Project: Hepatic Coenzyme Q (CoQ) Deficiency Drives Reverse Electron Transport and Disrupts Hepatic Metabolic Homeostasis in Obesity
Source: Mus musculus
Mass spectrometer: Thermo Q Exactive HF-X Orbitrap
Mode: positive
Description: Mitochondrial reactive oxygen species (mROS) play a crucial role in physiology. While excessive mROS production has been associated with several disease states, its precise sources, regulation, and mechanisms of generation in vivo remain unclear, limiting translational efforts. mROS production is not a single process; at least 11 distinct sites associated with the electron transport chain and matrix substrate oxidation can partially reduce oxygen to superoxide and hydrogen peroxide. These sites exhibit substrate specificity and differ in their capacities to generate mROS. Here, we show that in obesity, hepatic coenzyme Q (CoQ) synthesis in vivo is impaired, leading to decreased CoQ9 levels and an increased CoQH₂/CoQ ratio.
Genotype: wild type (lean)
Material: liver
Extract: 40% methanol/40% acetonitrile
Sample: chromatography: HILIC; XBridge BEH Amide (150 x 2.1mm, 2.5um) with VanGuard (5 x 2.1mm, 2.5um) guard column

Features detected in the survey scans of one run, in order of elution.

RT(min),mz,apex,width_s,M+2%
4.47,262.061,1.9e4,11,-
4.49,172.061,1.6e5,13,-
4.49,388.018,1.6e5,10,23
4.49,399.199,1.4e5,8,-
4.49,118.404,4.5e4,10,-
4.49,476.951,4.1e4,10,-
4.49,117.771,3.9e4,9,-
4.49,125.970,3.6e4,13,-
4.49,84.045,3.5e4,18,-
4.49,126.038,2.2e4,5,-
4.49,493.130,1.9e4,5,-
4.49,118.631,1.9e4,11,-
4.51,130.050,1.7e5,15,-
4.51,378.210,1.6e5,9,-
4.51,261.181,1.6e5,7,-
4.51,386.020,1.5e5,11,-
4.51,352.244,1.2e5,6,-
4.51,236.162,8.7e4,10,-
4.51,297.087,7.7e4,9,-
4.51,126.048,7.6e4,18,-
4.51,145.105,6.9e4,11,-
4.51,177.143,5.5e4,29,-
4.51,299.085,3.3e4,10,-
4.51,474.953,2.8e4,10,-
4.51,342.286,2.3e4,11,-
4.51,126.044,2.2e4,9,-
4.53,96.079,8.4e4,11,-
4.53,283.163,7.5e4,9,-
4.53,258.144,7.3e4,11,-
4.53,118.405,3.9e4,9,-
4.53,117.769,3.7e4,10,-
4.53,249.181,2.5e4,6,-
4.53,420.332,2.5e4,140,-
4.53,520.333,2.0e4,16,-
4.53,234.027,1.8e4,7,-
4.55,216.054,1.8e5,10,-
4.55,118.041,8.0e4,13,-
4.55,118.101,5.5e4,11,-
4.55,287.065,3.7e4,10,-
4.55,412.079,2.5e4,6,-
